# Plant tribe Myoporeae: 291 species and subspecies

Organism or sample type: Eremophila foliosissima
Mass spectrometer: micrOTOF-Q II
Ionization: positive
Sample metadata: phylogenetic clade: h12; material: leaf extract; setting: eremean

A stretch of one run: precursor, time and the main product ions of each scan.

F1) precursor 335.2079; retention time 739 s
mz,intensity
93.070,100
153.091,58
161.132,49
299.200,47
207.139,37
119.085,36
107.085,35
189.125,32
213.127,32
123.116,30

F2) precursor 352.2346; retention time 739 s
mz,intensity
93.069,100
121.100,42
299.199,40
119.086,33
123.117,29
151.110,27
159.115,26
81.070,23
161.132,20
195.107,18

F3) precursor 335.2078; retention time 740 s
mz,intensity
93.070,100
153.091,50
299.200,43
161.132,36
119.086,32
207.138,32
107.085,29
189.126,27
213.126,26
123.117,23

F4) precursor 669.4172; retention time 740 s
mz,intensity
335.221,100
299.199,29
317.209,25
336.225,22
213.114,7
271.203,7
300.202,6
151.110,5
195.102,5
318.214,4

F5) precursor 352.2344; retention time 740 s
mz,intensity
93.070,100
299.200,32
119.087,29
123.116,29
121.100,28
159.116,26
161.132,24
81.070,21
213.125,20
151.110,19

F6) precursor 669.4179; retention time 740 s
mz,intensity
335.220,100
299.199,29
317.210,23
336.224,21
300.203,6
271.207,5
213.114,5
318.213,5
195.102,5
151.111,4

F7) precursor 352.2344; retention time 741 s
mz,intensity
93.070,100
299.200,34
121.100,27
213.128,27
123.116,27
153.091,23
119.086,23
159.117,21
107.083,20
195.104,17

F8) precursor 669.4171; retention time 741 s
mz,intensity
335.221,100
299.200,30
317.210,23
336.224,22
300.202,6
318.213,5
271.205,5
213.118,5
151.111,4
195.102,4

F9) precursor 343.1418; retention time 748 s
mz,intensity
151.076,100
169.085,56
109.029,35
133.064,32
173.059,29
123.081,23
105.068,20
152.076,19
253.085,18
107.086,13

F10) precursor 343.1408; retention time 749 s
mz,intensity
151.075,100
169.085,48
109.029,46
123.080,24
133.064,22
173.057,18
105.071,16
253.089,13
179.071,13
107.087,10

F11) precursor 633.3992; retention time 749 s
mz,intensity
317.211,100
299.199,94
281.187,25
207.138,20
300.200,20
119.085,20
318.217,19
255.207,18
243.139,18
195.101,16

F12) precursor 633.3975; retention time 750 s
mz,intensity
317.210,100
299.199,98
243.139,23
318.216,20
300.201,19
281.189,19
195.101,18
255.210,17
207.137,15
253.197,13
